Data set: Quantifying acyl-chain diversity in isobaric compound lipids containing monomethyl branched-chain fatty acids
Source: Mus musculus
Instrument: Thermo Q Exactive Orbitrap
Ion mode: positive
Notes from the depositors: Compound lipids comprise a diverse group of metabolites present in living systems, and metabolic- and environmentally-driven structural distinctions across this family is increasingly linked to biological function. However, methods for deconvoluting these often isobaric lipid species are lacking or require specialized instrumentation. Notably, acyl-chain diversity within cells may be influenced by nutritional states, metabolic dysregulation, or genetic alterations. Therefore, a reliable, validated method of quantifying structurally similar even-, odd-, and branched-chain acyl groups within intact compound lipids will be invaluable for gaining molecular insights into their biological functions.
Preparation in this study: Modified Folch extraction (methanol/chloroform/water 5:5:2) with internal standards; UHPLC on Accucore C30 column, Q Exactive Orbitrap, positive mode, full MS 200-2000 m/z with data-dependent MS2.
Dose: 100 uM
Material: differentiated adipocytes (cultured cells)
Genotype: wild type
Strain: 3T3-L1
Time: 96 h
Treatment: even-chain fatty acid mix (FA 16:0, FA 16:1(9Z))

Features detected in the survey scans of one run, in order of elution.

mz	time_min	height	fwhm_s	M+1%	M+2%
862.7848	28.71	7.2e5	1	61	-
806.7227	28.71	6.9e5	1	60	-
874.7848	28.71	6.6e5	1	59	-
878.8133	28.71	6.0e5	3	60	-
796.7370	28.71	5.6e5	3	49	-
792.7070	28.71	5.5e5	3	63	-
810.7524	28.71	5.2e5	3	52	-
864.7995	28.71	5.0e5	3	61	-
890.8151	28.71	4.1e5	1	51	-
832.7385	28.71	3.8e5	1	57	-
904.8305	28.71	3.6e5	3	53	-
860.7697	28.71	3.2e5	1	-	-
892.8304	28.71	3.2e5	3	69	-
827.7082	28.71	3.1e5	3	53	-
906.8442	28.71	2.8e5	3	65	-
902.8162	28.71	2.8e5	3	52	-
549.4877	28.71	2.7e5	1	-	-
825.6934	28.71	2.6e5	1	59	-
918.8467	28.71	1.9e5	3	76	-
932.8632	28.71	1.7e5	3	56	-
780.7065	28.72	1.9e5	3	-	-
935.8822	28.75	1.6e6	21	-	-
939.8343	28.76	2.6e5	22	74	31
1018.9724	28.76	1.7e5	20	80	-
934.8788	28.76	2.4e6	20	-	-
936.8859	28.76	6.4e5	21	25	-
878.8530	28.76	3.2e5	11	67	-
1004.9569	28.76	2.2e5	13	61	27
908.8631	28.80	1.7e6	10	-	-
910.8698	28.82	3.7e5	9	-	-
913.8186	28.82	2.0e5	8	-	-
909.8666	28.84	1.1e6	10	-	-
850.7838	28.85	2.1e6	2	55	27
836.7690	28.85	1.2e6	2	51	29
834.7537	28.85	1.1e6	2	55	-
808.7376	28.85	1.0e6	2	62	-
846.7537	28.85	1.0e6	2	62	-
818.7227	28.85	1.0e6	2	62	-
876.8000	28.85	8.9e5	2	65	-
794.7221	28.85	8.4e5	2	58	-
806.7226	28.85	6.6e5	2	54	-
862.7848	28.85	6.5e5	2	62	-
874.7850	28.85	6.5e5	2	60	-
792.7066	28.85	5.9e5	2	49	-
878.8130	28.85	5.9e5	2	52	-
796.7374	28.85	5.3e5	2	45	-
974.9099	28.85	5.1e5	9	64	27
864.7997	28.85	4.8e5	2	50	-
890.8149	28.85	3.7e5	2	51	-
832.7382	28.85	3.5e5	2	63	-
888.8518	28.85	3.3e5	6	58	39
904.8307	28.85	3.1e5	2	69	-
892.8303	28.85	2.9e5	2	-	-
906.8452	28.85	2.7e5	2	57	-
860.7699	28.85	2.7e5	2	68	-
827.7089	28.85	2.7e5	2	-	-
825.6939	28.85	2.6e5	2	49	-
902.8162	28.85	2.1e5	2	-	-
549.4875	28.85	1.9e5	2	-	-
853.7244	28.85	1.8e5	3	72	-
888.8010	28.85	1.7e5	2	-	-
369.3509	28.87	1.1e6	5	34	4
852.8369	28.89	3.6e5	7	64	19
551.5387	28.89	1.6e5	7	42	-
579.5703	28.90	2.0e5	8	46	-
820.7379	28.92	1.5e6	1	-	-
834.7547	28.92	5.5e5	1	-	-
834.8258	28.92	5.2e5	8	-	-
818.7221	28.92	5.0e5	1	57	-
806.7227	28.92	3.5e5	1	55	-
809.7410	28.92	3.0e5	1	-	-
792.7068	28.92	2.9e5	1	-	-
835.8305	28.95	3.3e5	8	28	-
822.7532	28.99	2.1e6	2	52	-
820.7379	28.99	1.7e6	2	55	-
848.7694	28.99	1.4e6	2	56	-
850.7842	28.99	1.3e6	2	-	-
824.7677	28.99	9.7e5	2	-	-
836.7693	28.99	7.7e5	2	51	-
834.7541	28.99	5.7e5	2	61	-
846.7537	28.99	5.4e5	2	65	-
794.7217	28.99	5.3e5	2	44	-
808.7375	28.99	5.3e5	2	56	-
877.8037	28.99	3.8e5	2	-	-
806.7227	28.99	3.7e5	2	51	-
878.8140	28.99	3.7e5	2	62	-
819.7259	28.99	3.0e5	2	-	-
792.7062	28.99	2.8e5	2	59	-
904.8315	28.99	2.3e5	2	59	-
892.8300	28.99	2.1e5	2	54	-
906.8456	28.99	2.0e5	2	-	-
890.8161	28.99	2.0e5	2	-	-
832.7372	28.99	1.9e5	2	-	-
918.8851	29.01	2.7e5	11	70	-
850.7843	29.06	4.9e5	2	49	-
848.7689	29.07	5.3e5	3	67	-
823.7572	29.07	3.9e5	3	-	-
834.7543	29.07	2.6e5	3	-	-
818.7232	29.07	2.6e5	2	-	-
846.7539	29.07	2.3e5	2	-	-
794.7221	29.07	2.3e5	2	-	-
929.9208	29.07	1.7e5	6	36	-
862.7852	29.07	1.7e5	2	-	-
928.9178	29.10	2.2e5	7	-	-
827.7974	29.10	1.7e5	6	-	-
948.8945	29.12	6.7e5	11	-	-
950.9015	29.13	1.7e5	11	-	-
822.7537	29.14	1.9e6	1	58	-
820.7382	29.14	1.7e6	1	49	-
848.7695	29.14	1.4e6	1	62	-
850.7846	29.14	1.2e6	1	61	-
836.7686	29.14	6.7e5	1	67	-
876.8003	29.14	6.3e5	1	52	-
834.7544	29.14	5.9e5	1	64	-
846.7537	29.14	5.7e5	1	53	-
808.7381	29.14	5.5e5	1	54	-
818.7228	29.14	5.2e5	1	54	-
794.7226	29.14	4.6e5	1	54	-
878.8151	29.14	4.0e5	1	45	-
862.7845	29.14	3.7e5	1	59	-
796.7375	29.14	3.4e5	1	54	-
806.7231	29.14	3.4e5	1	52	-
874.7851	29.14	3.3e5	1	65	-
864.8000	29.14	3.1e5	1	-	-
792.7066	29.14	3.0e5	1	57	-
810.7530	29.14	2.9e5	1	-	-
904.8315	29.14	2.4e5	1	44	-
890.8164	29.14	2.0e5	2	58	-
832.7381	29.14	1.8e5	1	-	-
949.8980	29.15	4.5e5	11	-	-
822.7533	29.17	1.8e6	2	54	-
820.7382	29.17	1.5e6	2	57	-
848.7691	29.17	1.1e6	2	63	-
850.7845	29.17	1.1e6	2	51	24
834.7540	29.17	6.0e5	2	46	-
836.7690	29.17	6.0e5	2	51	-
818.7224	29.17	5.3e5	2	49	-
876.8012	29.17	5.2e5	2	55	-
794.7224	29.17	5.1e5	2	59	-
808.7380	29.17	4.8e5	2	60	-
846.7540	29.17	4.7e5	2	62	-
862.7848	29.17	3.5e5	2	52	-
806.7230	29.17	3.5e5	2	59	-
878.8147	29.17	3.2e5	2	60	29
874.7854	29.17	3.1e5	2	55	-
796.7370	29.17	3.0e5	2	50	-
810.7524	29.17	2.9e5	2	44	-
792.7072	29.17	2.8e5	2	68	-
864.8005	29.17	2.5e5	2	64	-
890.8162	29.17	1.9e5	2	-	-
904.8311	29.17	1.8e5	2	-	-
832.7379	29.17	1.7e5	3	-	-
892.8689	29.18	4.3e5	13	69	-
988.9259	29.23	5.7e5	9	73	30
822.7534	29.25	1.2e6	1	56	-
820.7381	29.25	9.0e5	1	59	-
848.7694	29.25	8.5e5	1	63	-
850.7846	29.25	8.4e5	1	56	-
824.7681	29.25	6.2e5	1	54	17
836.7690	29.25	4.9e5	1	51	-
834.7533	29.25	3.6e5	1	54	-
808.7381	29.25	3.4e5	1	55	-
876.7999	29.25	3.4e5	1	74	-
846.7536	29.25	3.1e5	1	68	-
862.7852	29.25	3.0e5	1	51	-
878.8146	29.25	2.5e5	1	55	-
864.7991	29.25	2.2e5	1	54	-
796.7370	29.25	2.0e5	1	58	-
874.7856	29.25	1.9e5	1	-	-
806.7229	29.25	1.8e5	1	-	-
922.8787	29.26	5.5e5	8	64	-
876.8013	29.27	2.6e5	4	-	-
818.7229	29.27	2.5e5	2	55	-
792.7071	29.27	1.6e5	2	-	-
565.5559	29.32	2.5e5	6	-	-
871.8078	29.32	1.7e5	7	-	-
866.8527	29.33	4.3e5	8	-	-
821.7417	29.36	4.4e5	2	-	-
593.5864	29.36	2.7e5	7	42	-
862.7855	29.36	2.0e5	2	-	-
867.8564	29.36	2.7e5	7	-	-
391.3053	29.45	2.8e5	18	-	-
862.7857	29.47	2.4e5	2	-	-
822.7531	29.48	1.4e6	2	53	-
820.7376	29.48	1.1e6	2	57	-
848.7691	29.48	8.3e5	2	66	-
850.7838	29.48	7.2e5	2	58	-
836.7686	29.48	4.6e5	2	50	-
834.7533	29.48	3.8e5	2	59	-
876.8003	29.48	3.7e5	2	-	-
794.7217	29.48	3.4e5	2	59	-
847.7563	29.48	2.3e5	2	-	-
792.7064	29.48	2.1e5	2	58	-
878.8142	29.48	1.8e5	2	65	-
808.7373	29.49	4.5e5	2	-	-
818.7221	29.49	3.9e5	2	59	-
874.7852	29.49	2.4e5	2	64	-
846.7539	29.51	3.0e5	2	-	-
825.7716	29.51	2.5e5	2	-	-
806.7224	29.51	2.2e5	2	-	-
877.8035	29.51	2.0e5	4	-	-
809.7410	29.51	2.0e5	2	-	-
962.9101	29.53	1.4e6	11	69	28
863.7872	29.53	1.8e5	5	-	-
820.7379	29.71	9.4e5	2	61	-
846.7535	29.71	3.1e5	3	72	-
806.7231	29.71	2.1e5	3	66	-
822.7531	29.71	1.5e6	2	50	-
936.8946	29.71	1.1e6	7	66	25
848.7690	29.71	9.7e5	2	64	-
850.7839	29.71	9.3e5	2	56	-
824.7675	29.71	6.8e5	2	50	14
836.7688	29.71	5.1e5	2	59	30
876.8005	29.71	4.1e5	2	69	-
834.7537	29.71	3.8e5	3	54	-
808.7377	29.71	3.6e5	2	60	-
818.7226	29.71	3.3e5	2	56	-
794.7219	29.71	2.8e5	2	57	-
862.7851	29.71	2.5e5	3	83	-
874.7852	29.71	2.4e5	2	75	-
796.7366	29.71	2.3e5	2	54	-
810.7525	29.71	2.2e5	5	51	-
792.7065	29.71	2.1e5	2	48	-
864.7990	29.71	2.0e5	3	56	-
820.7384	29.82	2.5e6	1	50	-
848.7694	29.82	1.8e6	1	60	-
850.7841	29.82	1.4e6	1	51	24
836.7691	29.82	8.8e5	1	54	27
818.7229	29.82	8.0e5	1	61	-
808.7380	29.82	7.7e5	1	59	-
834.7539	29.82	7.6e5	1	62	-
846.7540	29.82	7.3e5	1	64	-
794.7222	29.82	7.1e5	1	51	-
876.8007	29.82	5.9e5	1	70	-
806.7228	29.82	4.9e5	1	62	-
862.7865	29.82	4.7e5	1	56	-
792.7065	29.82	4.3e5	1	55	-
874.7854	29.82	3.9e5	1	60	-
878.8146	29.82	3.9e5	1	56	26
796.7375	29.82	3.8e5	1	52	-
864.8002	29.82	3.1e5	1	60	-
860.7694	29.82	2.7e5	2	-	-
832.7379	29.82	2.7e5	2	60	-
890.8167	29.82	2.1e5	3	50	-
904.8310	29.82	1.9e5	1	75	-
906.8461	29.82	1.8e5	2	59	-
892.8307	29.82	1.8e5	1	65	-
902.8156	29.82	1.7e5	1	-	-
780.7065	29.82	1.7e5	2	-	-
863.8609	29.84	2.9e5	7	33	-
862.8575	29.87	4.3e5	7	-	-
822.7532	29.89	1.6e6	2	45	-
820.7382	29.89	1.4e6	1	48	-
848.7693	29.89	1.0e6	2	61	-
850.7842	29.89	8.4e5	2	48	23
834.7531	29.89	5.0e5	2	58	-
846.7537	29.89	4.9e5	2	55	-
836.7688	29.89	4.9e5	2	51	-
808.7379	29.89	4.8e5	2	48	-
818.7225	29.89	4.2e5	2	56	-
876.8003	29.89	4.0e5	2	61	-
794.7220	29.89	3.6e5	2	58	-
806.7228	29.89	2.7e5	2	-	-
878.8142	29.89	2.7e5	2	-	-
862.7866	29.89	2.6e5	2	55	-
792.7069	29.89	2.6e5	2	47	-
874.7855	29.89	2.6e5	2	49	-
810.7520	29.89	2.2e5	2	-	-
864.7999	29.89	2.0e5	2	-	-
904.8319	29.89	1.8e5	2	-	-
977.9290	29.94	1.8e5	10	-	-
976.9258	29.96	2.7e5	10	-	-
822.7535	30.03	1.1e6	2	-	-
850.7842	30.03	6.7e5	2	54	-
834.7536	30.03	3.6e5	2	58	-
862.7856	30.03	2.4e5	2	48	-
825.7719	30.03	2.3e5	2	21	-
874.7848	30.03	2.2e5	2	59	-
837.7725	30.03	2.2e5	2	-	-
806.7224	30.03	2.1e5	2	-	-
809.7415	30.03	1.8e5	2	-	-
819.7262	30.03	1.8e5	2	-	-
950.9100	30.16	2.6e5	8	68	-
822.7533	30.17	1.3e6	3	52	-
820.7381	30.17	1.1e6	3	56	-
848.7692	30.17	8.6e5	3	57	-
850.7837	30.17	7.1e5	3	49	-
846.7531	30.17	4.3e5	3	56	-
808.7378	30.17	4.0e5	3	57	-
834.7532	30.17	4.0e5	4	59	-
818.7224	30.17	3.5e5	3	61	-
862.7853	30.17	2.8e5	3	59	-
878.8147	30.17	2.3e5	3	-	-
874.7847	30.17	2.2e5	4	67	-
806.7223	30.17	2.1e5	3	58	-
792.7063	30.17	2.0e5	4	-	-
836.7688	30.19	4.4e5	3	47	28
876.8006	30.19	3.6e5	3	55	-
794.7220	30.19	3.3e5	3	48	-
822.7532	30.25	1.5e6	1	56	-
820.7380	30.25	1.1e6	1	54	-
848.7694	30.25	1.1e6	1	54	-
850.7841	30.25	8.9e5	1	62	22
836.7686	30.25	5.8e5	1	49	-
834.7534	30.25	4.7e5	1	57	-
876.8007	30.25	4.4e5	1	63	-
808.7382	30.25	4.2e5	1	58	-
846.7536	30.25	4.0e5	1	61	-
794.7222	30.25	3.7e5	1	59	-
862.7852	30.25	3.3e5	1	50	-
878.8143	30.25	3.2e5	1	60	-
818.7228	30.25	3.1e5	1	67	-
874.7845	30.25	2.6e5	1	60	-
864.7997	30.25	2.4e5	1	56	-
810.7529	30.25	2.4e5	1	-	-
796.7370	30.25	2.1e5	1	59	-
892.8314	30.25	1.7e5	2	48	-
894.8840	30.25	1.9e5	7	57	24
794.7211	30.31	2.0e5	1	-	-
990.9418	30.39	4.2e5	7	70	-
821.7415	30.44	3.2e5	6	-	-
834.7537	30.44	2.6e5	5	54	-
964.9259	30.62	3.2e5	9	70	-
820.7381	30.71	2.4e6	2	56	-
848.7693	30.71	2.3e6	2	57	-
850.7845	30.71	2.0e6	2	56	26
824.7677	30.71	1.6e6	2	46	-
836.7689	30.71	1.2e6	2	52	-
834.7540	30.71	9.4e5	2	66	-
876.7999	30.71	9.3e5	2	56	-
808.7380	30.71	8.1e5	2	56	-
846.7538	30.71	8.1e5	2	66	-
818.7226	30.71	7.5e5	2	57	-
794.7221	30.71	6.9e5	2	49	-
862.7849	30.71	6.6e5	2	57	-
878.8147	30.71	6.5e5	2	46	30
806.7230	30.71	5.0e5	2	51	-
810.7528	30.71	5.0e5	2	50	-
796.7375	30.71	4.9e5	2	49	-
874.7855	30.71	4.7e5	2	64	-
792.7069	30.71	4.6e5	2	49	-
864.7994	30.71	4.3e5	2	63	-
892.8313	30.71	3.5e5	2	46	-
904.8312	30.71	3.4e5	2	48	-
890.8152	30.71	3.1e5	2	47	-
906.8466	30.71	3.0e5	2	65	-
827.7091	30.71	2.9e5	2	48	-
832.7383	30.71	2.4e5	2	74	-
860.7699	30.71	2.3e5	2	-	-
902.8158	30.71	2.1e5	2	62	-
853.7245	30.71	2.0e5	4	-	-
825.6940	30.71	1.9e5	3	74	-
920.8599	30.71	1.8e5	3	-	-
918.8460	30.71	1.7e5	3	-	-
549.4875	30.71	1.7e5	3	-	-
822.7534	31.00	1.2e6	2	55	-
820.7382	31.00	8.5e5	3	57	-
848.7694	31.00	7.5e5	2	71	-
850.7839	31.00	7.5e5	2	59	28
824.7674	31.00	5.5e5	2	54	-
836.7688	31.00	4.5e5	2	64	-
834.7538	31.00	3.4e5	3	48	-
808.7378	31.00	3.4e5	2	57	-
876.8004	31.00	3.2e5	2	60	-
794.7221	31.00	3.0e5	3	54	-
818.7221	31.00	2.9e5	4	64	-
846.7535	31.00	2.8e5	3	66	-
874.7850	31.00	2.4e5	2	65	-
862.7849	31.00	2.4e5	3	55	-
806.7228	31.00	2.3e5	2	44	-
810.7524	31.00	2.3e5	2	-	-
878.8146	31.00	2.3e5	2	49	-
864.7986	31.00	2.1e5	2	47	-
823.7574	31.11	4.4e5	2	-	-
818.7227	31.11	2.4e5	2	-	-
837.7717	31.11	1.7e5	2	-	-
822.7534	31.29	1.6e6	2	53	-
820.7379	31.29	1.4e6	2	52	-
848.7691	31.29	1.1e6	2	59	-
850.7844	31.29	9.5e5	2	54	23
876.8001	31.29	5.1e5	2	60	-
836.7686	31.29	4.9e5	2	58	30
834.7535	31.29	4.8e5	2	57	-
808.7376	31.29	4.6e5	2	46	-
818.7226	31.29	4.3e5	2	54	-
846.7535	31.29	4.2e5	2	76	-
794.7217	31.29	3.8e5	2	59	-
862.7844	31.29	3.4e5	2	62	-
878.8148	31.29	3.0e5	2	44	-
796.7372	31.29	3.0e5	2	36	-
874.7855	31.29	2.8e5	2	68	-
806.7229	31.29	2.6e5	2	60	-
792.7064	31.29	2.5e5	2	59	-
864.7993	31.29	2.3e5	2	57	-
810.7523	31.29	2.1e5	2	63	-
827.7086	31.29	1.8e5	2	-	-
892.8309	31.29	1.7e5	2	83	-
874.7844	31.41	1.7e5	2	82	-
822.7534	31.42	1.0e6	3	53	-
820.7381	31.42	7.9e5	3	55	-
